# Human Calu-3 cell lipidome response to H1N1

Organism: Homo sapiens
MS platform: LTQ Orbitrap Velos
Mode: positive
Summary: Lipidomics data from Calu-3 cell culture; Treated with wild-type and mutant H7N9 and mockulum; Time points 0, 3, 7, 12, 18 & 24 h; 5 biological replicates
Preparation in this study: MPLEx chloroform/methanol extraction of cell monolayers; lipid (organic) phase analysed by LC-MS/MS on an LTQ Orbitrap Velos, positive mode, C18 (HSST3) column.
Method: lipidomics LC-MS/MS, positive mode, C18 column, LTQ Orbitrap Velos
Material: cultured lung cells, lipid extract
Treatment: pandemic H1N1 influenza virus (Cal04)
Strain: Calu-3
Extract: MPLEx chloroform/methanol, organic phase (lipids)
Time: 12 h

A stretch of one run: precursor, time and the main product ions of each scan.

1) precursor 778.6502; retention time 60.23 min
m/z (Th)|RelativeIntensity
95.0857|2
97.1014|1
104.1071|1
109.1011|1
120.9662|11
121.1012|1
124.9998|3
127.0043|1
135.1168|1
145.9980|2
146.9815|2
164.0083|13
184.0732|100
185.0768|45
186.0776|44
187.0812|11
188.0818|2
279.2684|3
307.3002|1
386.2428|1
495.2837|3
615.5700|3
637.5543|4
654.6063|5
655.5661|1
735.5291|9

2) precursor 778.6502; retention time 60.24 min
m/z (Th)|RelativeIntensity
162.8149|2
163.9912|3
185.0577|2
186.0318|3
191.0359|5
250.2039|2
322.2097|5
357.0542|2
414.3080|2
477.8558|3
538.5374|3
595.3772|11
615.7329|14
616.4791|3
652.6381|10
653.4974|13
654.6871|100
655.9528|26
735.7042|21
760.8905|18

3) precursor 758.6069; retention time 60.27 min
m/z (Th)|RelativeIntensity
184.0524|100
184.8089|3
294.3456|10
364.3911|4
391.0990|10
401.2112|2
463.4246|7
505.3370|5
506.3216|5
518.3217|7
567.4818|9
589.7507|9
617.8843|14
631.5354|5
634.7674|7
635.7019|9
715.7788|7
740.5570|7
749.3922|3

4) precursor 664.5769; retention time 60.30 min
m/z (Th)|RelativeIntensity
309.2495|78
345.3384|29
551.3427|65
552.6797|76
576.6702|23
608.3977|100
640.2363|27
645.7856|21
646.6976|52
647.3203|17

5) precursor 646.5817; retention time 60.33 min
m/z (Th)|RelativeIntensity
180.1387|3
203.1320|7
205.1746|18
211.1978|4
222.1911|3
227.1880|4
260.2892|8
265.3223|6
270.1583|4
278.3024|8
280.2161|4
287.2426|23
288.2774|30
321.3706|9
341.3472|37
342.3554|50
344.3800|4
356.4247|3
361.3873|16
362.4000|14
369.3580|6
370.4091|4
433.3696|3
535.5411|11
600.5679|4
616.0653|20
628.7509|100
629.6351|13

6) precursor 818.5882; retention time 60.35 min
m/z (Th)|RelativeIntensity
184.0179|25
185.0685|2
186.1303|1
187.1113|1
262.3148|3
264.3272|2
290.3330|2
490.5472|1
492.4653|3
493.4238|1
633.6160|100
634.4499|1
638.6650|14
640.6796|2
656.7495|4
677.7383|4
684.1683|1
695.6851|3
720.7056|8
759.5928|42
760.6398|1
775.6205|4
789.4209|1
796.8389|1
800.7687|4
809.8031|1

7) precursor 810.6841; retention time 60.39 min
m/z (Th)|RelativeIntensity
124.9996|3
146.9816|16
162.9555|1
184.0729|100
207.9977|3
252.2680|4
262.2536|1
263.2557|1
264.2681|26
282.2788|2
605.5474|5
626.5823|3
627.5904|23
630.6173|4
632.6286|2
751.5865|9

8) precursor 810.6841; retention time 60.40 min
m/z (Th)|RelativeIntensity
184.0250|3
264.2529|3
384.4485|2
542.3221|2
589.7004|1
618.7368|5
627.6711|9
628.6370|1
630.7108|100
631.5475|2
632.6914|11
648.6273|48
750.4891|4
751.6580|79
752.6521|4
753.4902|1
792.8440|3
793.6752|1

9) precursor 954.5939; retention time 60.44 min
m/z (Th)|RelativeIntensity
252.0642|6
264.2963|28
282.3524|4
367.1733|4
465.4365|5
490.1123|3
562.6582|2
588.4884|3
597.3654|5
599.7844|2
604.8528|4
612.7192|85
614.5588|12
628.4542|4
630.7257|100
745.6156|2
764.5892|4
770.6299|2
784.0321|4
792.9200|7
825.6947|2
848.1827|4
867.5504|2
908.8007|4
912.0472|2
933.4900|5
935.5636|5
937.5455|2

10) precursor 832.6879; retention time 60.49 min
m/z (Th)|RelativeIntensity
141.1385|4
184.0730|100
251.1136|3
256.9822|4
361.2758|7
379.9652|4
387.2903|7
634.5539|5
719.3595|4

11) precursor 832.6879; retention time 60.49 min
m/z (Th)|RelativeIntensity
184.0924|17
361.2999|16
387.3932|10
415.2039|2
441.4362|1
444.3000|3
446.3534|49
465.2771|2
472.3668|100
474.4005|4
492.5187|2
493.4026|2
536.4594|1
565.5455|2
567.4552|4
574.5576|3
591.7101|1
633.6982|3
645.7313|2
647.7478|6
649.5809|1
663.8711|3
696.3873|1
773.6045|6
774.2935|2
813.9208|3
814.7806|39
823.5735|5

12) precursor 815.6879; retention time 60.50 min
m/z (Th)|RelativeIntensity
183.9801|100
184.9998|26
185.9366|5
630.7318|1
755.5657|1
756.5878|3
797.7365|22

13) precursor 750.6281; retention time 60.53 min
m/z (Th)|RelativeIntensity
184.0342|100
185.0736|25
186.0838|16
295.2585|2
322.3408|2
391.3629|2
469.2091|1
479.5364|1
483.3916|2
604.7391|2
626.6425|5
627.6841|14
652.6556|3
653.5189|22
708.5676|2
709.5020|1
732.2057|1

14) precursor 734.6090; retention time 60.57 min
m/z (Th)|RelativeIntensity
184.0091|100
185.1492|3
393.3361|1
394.4401|1
396.2765|1
406.4359|1
424.3687|2
496.4292|2
589.5880|2
591.7998|2
592.6335|2
593.6379|12
611.6476|4
715.6964|3
716.8685|2
717.6127|1

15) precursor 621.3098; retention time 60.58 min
m/z (Th)|RelativeIntensity
179.0861|6
225.1360|10
245.7779|10
265.3003|13
268.2545|6
278.9288|10
280.3330|7
282.2604|14
296.3197|17
310.3857|5
311.2837|7
321.1130|7
324.3216|13
337.2737|12
339.3309|6
357.1911|4
493.5019|9
500.5161|14
529.5320|44
546.7095|13
547.6399|25
564.3367|14
585.7267|13
593.9481|16
601.5981|11
602.9006|26
603.6581|100
604.7713|6

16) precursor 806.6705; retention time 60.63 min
m/z (Th)|RelativeIntensity
250.2478|21
278.1821|38
366.3536|7
387.4030|5
408.4691|12
420.4457|12
458.5451|26
482.2675|11
492.2431|12
500.5813|6
572.8976|6
599.6014|17
626.6074|100
644.7883|19
747.6261|26
762.5361|9
777.6831|7
785.1575|20
804.2856|13
806.6787|43

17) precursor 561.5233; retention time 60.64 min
m/z (Th)|RelativeIntensity
125.0822|63
163.1991|100
191.1544|84
208.0266|70
281.3487|20
388.9460|41
492.3139|35

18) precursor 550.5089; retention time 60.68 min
m/z (Th)|RelativeIntensity
99.9907|17
107.0491|94
108.0522|39
112.0819|20
149.0594|60
150.0624|30
184.0730|100
187.0133|16
446.6780|18
478.0641|22
481.8427|20
487.1832|16

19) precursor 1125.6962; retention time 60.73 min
m/z (Th)|RelativeIntensity
252.7693|1
338.1726|1
398.4827|1
493.4932|2
547.3298|3
548.2965|3
549.4523|2
604.5405|4
749.5751|2
798.8010|1
843.5452|8
878.4867|1
899.6519|29
900.5963|5
954.9298|1
955.6731|60
956.6156|2
1011.6953|100
1012.8627|4
1066.3494|3
1067.6823|37
1068.3143|1
1106.9165|2

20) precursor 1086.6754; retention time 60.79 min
m/z (Th)|RelativeIntensity
272.9574|12
338.2664|26
406.4412|12
439.1962|32
498.3918|21
535.1287|38
639.5176|24
695.6372|22
732.8190|26
735.9056|14
798.6855|33
804.5710|39
814.8737|14
834.7612|36
939.2542|10
955.9343|22
956.8143|45
1016.7246|72
1026.4484|15
1037.7378|28
1055.5753|30
1068.8717|100
1082.5806|9

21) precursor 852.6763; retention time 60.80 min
m/z (Th)|RelativeIntensity
184.0598|49
185.0186|11
186.0409|6
262.1136|2
566.5182|2
568.4781|1
592.7667|1
645.6567|2
669.6367|2
709.6490|3
710.6899|10
711.6267|100
712.9631|1
754.6646|3
765.5941|2
770.6643|4
793.6184|28
808.9094|1
809.7753|1
834.9248|3

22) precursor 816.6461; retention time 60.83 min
m/z (Th)|RelativeIntensity
183.9911|100
185.0048|18
186.0533|3
533.5988|2
579.5474|1
631.6229|2
632.6350|13
676.8062|1
719.6570|6
758.6105|5
774.7383|2
788.3275|2
799.7196|7

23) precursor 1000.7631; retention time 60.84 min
m/z (Th)|RelativeIntensity
262.1966|17
369.0205|22
381.4496|35
413.2512|21
492.3075|29
504.3808|29
563.4714|29
594.6901|37
633.2710|22
643.2716|34
651.7559|33
657.5798|71
658.6437|32
675.8228|50
676.6023|100
691.6637|15
744.7311|27
757.9180|32
785.9293|24
817.6740|35
837.8031|34
877.4771|17
941.9547|31
955.1295|22
971.5217|38
982.7306|93
991.4137|21
992.6979|71

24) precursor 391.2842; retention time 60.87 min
m/z (Th)|RelativeIntensity
91.0827|5
118.9726|10
121.1296|24
123.1153|5
133.1617|3
137.0788|7
143.1085|9
149.1451|5
155.0977|6
161.1499|4
167.1304|4
173.1771|4
175.1162|5
187.1477|10
189.2234|11
195.2047|3
199.0668|4
209.1604|7
215.1033|3
233.1840|3
294.3268|100
295.2345|5
299.3387|30
305.0132|6
317.3469|11
332.1295|4
335.3512|3
361.7713|4

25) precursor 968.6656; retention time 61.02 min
m/z (Th)|RelativeIntensity
398.7726|70
418.3605|21
492.2520|53
493.4555|50
521.4288|15
560.3574|39
580.0081|21
591.7556|79
708.8553|28
745.0602|56
764.1437|31
766.7035|80
820.9791|55
862.8265|68
905.7771|33
925.9111|60
937.5095|72
938.4928|59
949.7964|67
954.4152|100

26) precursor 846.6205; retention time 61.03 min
m/z (Th)|RelativeIntensity
91.0546|3
93.0699|3
95.0857|8
97.1016|3
104.1070|2
105.0700|2
107.0857|2
109.1013|4
119.0856|3
120.9661|28
121.1010|3
123.1167|3
124.9999|5
133.1008|3
135.1168|3
146.9817|63
164.0080|23
184.0729|100
185.0769|5
186.0773|5
203.1792|2
397.3670|9
499.3152|3
641.5865|3
663.5677|13
683.5976|4
705.5781|26
787.5611|8

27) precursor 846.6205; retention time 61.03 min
m/z (Th)|RelativeIntensity
492.6839|2
493.5799|2
504.5919|2
505.2072|1
542.4942|2
552.4924|2
658.5340|2
663.7261|4
705.7201|18
706.7628|2
722.6797|3
748.7538|6
749.6075|2
787.5851|100
788.8994|3
796.6068|1
803.7493|6
804.9066|2
828.7939|1

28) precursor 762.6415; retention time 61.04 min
m/z (Th)|RelativeIntensity
184.1071|100
185.0077|35
200.2344|11
322.3708|44
330.3856|7
353.0846|19
409.2080|15
435.0363|13
476.4678|10
616.5952|32
638.6863|45
666.4390|5
691.2650|7
705.6901|19
719.7701|19
745.1855|6

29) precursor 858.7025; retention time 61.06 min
m/z (Th)|RelativeIntensity
184.1103|98
335.1030|16
388.3688|11
406.0214|19
431.3779|18
453.9330|18
478.5249|35
536.2979|59
542.8628|100
566.8545|18
592.7869|27
616.2437|11
639.0658|10
697.5581|20
719.3158|9
731.2527|13
738.9935|9
799.7471|74
822.8872|35
840.6555|45

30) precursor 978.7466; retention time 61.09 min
m/z (Th)|RelativeIntensity
259.0682|2
333.3776|2
599.5648|2
620.4508|2
632.5945|2
633.7565|13
634.8115|6
635.9067|10
636.7751|7
637.6208|4
652.7112|2
653.8457|3
654.7090|7
673.6216|3
697.4578|4
725.6215|2
781.8237|2
794.6962|3
796.0074|2
796.7289|15
855.4675|6
901.3999|2
902.5864|2
920.3622|2
933.6741|2
959.0537|2
960.7690|100
961.7712|7

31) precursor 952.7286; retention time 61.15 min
m/z (Th)|RelativeIntensity
308.8930|19
491.8385|29
614.8826|76
668.4702|26
770.7239|19
851.3495|68
856.9929|13
892.8685|56
908.5573|52
911.5247|100
920.2777|81
923.8802|34
933.6802|77
934.2985|46

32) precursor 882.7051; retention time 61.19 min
m/z (Th)|RelativeIntensity
184.0536|14
362.4043|17
393.0837|19
401.1901|16
489.2988|15
515.3648|14
543.2994|46
566.2301|23
578.8573|17
579.5658|13
598.8144|25
604.6859|19
614.4302|46
616.2221|14
618.2604|13
641.2993|29
694.4352|16
697.7712|13
795.4510|28
806.9014|30
822.7225|14
823.6775|57
826.2926|30
836.6783|34
837.6379|18
850.1533|16
864.9033|100
877.2526|13

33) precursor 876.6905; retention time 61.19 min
m/z (Th)|RelativeIntensity
183.9616|100
223.7433|2
244.9229|6
483.5130|3
493.4847|9
591.8214|11
610.7478|4
613.2863|3
693.0732|14
693.6849|15
694.5635|4
708.8817|5
709.6152|5
710.8160|5
714.6559|4
735.8987|5
762.3010|4
817.7095|23
858.8113|4

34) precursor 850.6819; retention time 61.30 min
m/z (Th)|RelativeIntensity
183.9863|58
564.5601|2
667.7300|1
709.6606|100
710.5732|2
791.7087|6

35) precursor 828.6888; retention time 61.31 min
m/z (Th)|RelativeIntensity
183.9566|100
185.0383|17
185.9515|5
409.3124|1
474.7294|1
509.4852|2
548.3535|1
643.6156|4
685.7030|2
686.6864|6
687.7382|39
705.5880|1
737.1472|1
741.4288|1
755.5352|1
768.6589|1
769.6926|2
785.6044|6
792.7612|1
810.7411|6
811.5635|2
812.4495|1
819.1775|2
820.6560|2

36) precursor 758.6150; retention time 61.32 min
m/z (Th)|RelativeIntensity
183.9541|100
196.0237|5
296.2867|6
339.2500|2
408.1964|10
417.2143|5
420.3739|4
634.8187|7
635.7343|7
679.6575|1
728.9136|7
740.9802|4
744.0647|2

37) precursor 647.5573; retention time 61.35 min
m/z (Th)|RelativeIntensity
264.2013|3
265.3254|3
271.1837|4
289.2432|15
307.3466|2
309.3586|2
341.2856|27
345.2807|6
363.2602|23
424.3624|1
573.6608|3
587.5512|2
601.6909|1
611.5239|1
617.7242|9
628.6329|2
629.6118|100
630.5757|2

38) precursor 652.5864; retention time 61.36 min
m/z (Th)|RelativeIntensity
302.3381|6
355.2611|7
356.3857|5
634.7509|100
635.4852|6

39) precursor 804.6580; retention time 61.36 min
m/z (Th)|RelativeIntensity
95.0856|1
104.1069|1
120.9661|8
121.1008|1
124.9996|2
164.0081|9
184.0730|100
185.0767|25
186.0774|21
187.0810|5
307.2991|3
493.2699|3
641.5826|1
663.5706|6
761.5475|7

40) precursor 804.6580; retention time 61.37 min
m/z (Th)|RelativeIntensity
183.9943|21
185.0982|5
186.0626|5
385.3698|1
412.6892|1
414.3259|2
420.3864|9
442.4355|2
470.3844|2
493.1157|2
549.4379|1
605.5494|1
619.7153|14
654.0115|2
661.6466|2
663.6292|17
679.0450|1
680.9053|2
681.7236|6
706.5726|3
745.5299|3
761.6176|100
762.9161|2
786.7559|3
787.5503|1
796.4607|1

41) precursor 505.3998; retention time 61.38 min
m/z (Th)|RelativeIntensity
149.8452|18
277.7638|44
320.9806|22
407.2080|100
445.2959|54
446.2755|28
489.1809|62

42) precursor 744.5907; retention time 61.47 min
m/z (Th)|RelativeIntensity
184.0186|100
281.0612|3
325.3956|1
364.3088|2
378.3300|8
392.3504|6
406.3606|10
480.4271|1
503.1338|2
504.4722|7
538.4673|1
561.4922|2
603.6964|12
684.6992|11
685.5341|4
703.5370|1
725.8002|4
726.7216|11
729.0677|1

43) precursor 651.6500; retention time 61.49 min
m/z (Th)|RelativeIntensity
161.2086|6
185.0499|3
223.9650|3
247.1583|3
266.2638|8
284.2786|5
299.3217|6
310.2473|5
326.3453|4
353.2459|5
367.2882|5
368.4562|4
369.4413|4
381.2937|3
387.3238|7
425.4174|3
426.3329|7
510.4864|5
519.3553|4
554.0792|3
577.4856|5
591.7131|8
593.7273|13
595.2365|6
621.7887|9
622.6675|3
633.6586|100
638.4212|3

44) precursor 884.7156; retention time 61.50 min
m/z (Th)|RelativeIntensity
467.4875|20
487.2053|27
492.4772|31
500.4199|16
518.2106|19
526.4492|100
545.3749|13
594.4338|17
603.2065|23
621.3876|14
629.7552|12
641.7220|12
647.3189|9
672.6924|14
674.7152|10
690.6884|16
701.5554|17
704.5468|15
743.6343|11
763.6880|15
769.0834|18
772.7224|9
803.7427|14
816.7528|15
825.5883|10
859.7334|11
866.5760|89
867.3678|14

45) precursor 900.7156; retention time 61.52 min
m/z (Th)|RelativeIntensity
788.3961|2
841.7329|4
843.2405|4
844.4319|100
845.5306|12
858.8873|2
860.6328|2
861.7798|2
881.8633|2
883.6437|3

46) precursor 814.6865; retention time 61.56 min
m/z (Th)|RelativeIntensity
184.0102|100
184.9747|15
265.2907|2
294.2896|2
368.2853|1
430.9201|1
550.3490|2
565.7217|1
620.7703|3
621.8338|1
622.5938|1
631.8251|5
632.7698|22
633.7065|17
634.7782|37
636.7704|3
649.9280|4
650.7272|8
651.6299|13
652.7457|17
755.6538|8
775.6165|2
784.6735|4
796.7260|23

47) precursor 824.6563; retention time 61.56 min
m/z (Th)|RelativeIntensity
183.9703|100
538.5127|2
558.4109|1
641.7939|2
683.7495|41
764.5842|4
765.6184|19

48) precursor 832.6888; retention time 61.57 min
m/z (Th)|RelativeIntensity
184.0682|93
355.0389|7
361.3004|16
387.3787|10
446.4012|97
472.3862|20
474.4703|100
492.5697|16
510.3447|9
538.4607|6
605.9052|7
629.7621|7
646.3824|17
647.7236|58
691.7604|23
704.7273|15
709.6246|18
726.5741|13
734.7416|7
745.3641|7
773.6638|18
789.8228|54
803.0643|10
804.1537|20
814.7511|53
815.8019|18
824.2365|38
832.6825|57

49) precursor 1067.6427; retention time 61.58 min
m/z (Th)|RelativeIntensity
239.9923|4
276.2934|6
287.8784|5
296.7968|5
390.0377|7
422.0080|5
424.9393|5
787.3281|19
843.3903|76
859.4133|6
899.4533|100
955.5187|80
1011.5793|17

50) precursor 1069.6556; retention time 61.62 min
m/z (Th)|RelativeIntensity
161.0810|3
162.8200|4
225.7815|3
346.0332|4
369.2018|4
381.3317|5
389.0189|4
390.0328|9
405.2393|4
424.4250|4
575.5950|4
605.5214|5
648.5932|7
788.3376|12
789.3400|14
844.3944|40
845.3984|85
875.6201|3
899.4824|4
900.4553|42
901.4622|96
955.5008|6
956.5190|27
957.5226|100
1013.5814|22

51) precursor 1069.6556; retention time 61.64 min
m/z (Th)|RelativeIntensity
956.5283|4
957.6145|14
1012.5872|13
1013.6344|100
1014.6976|3
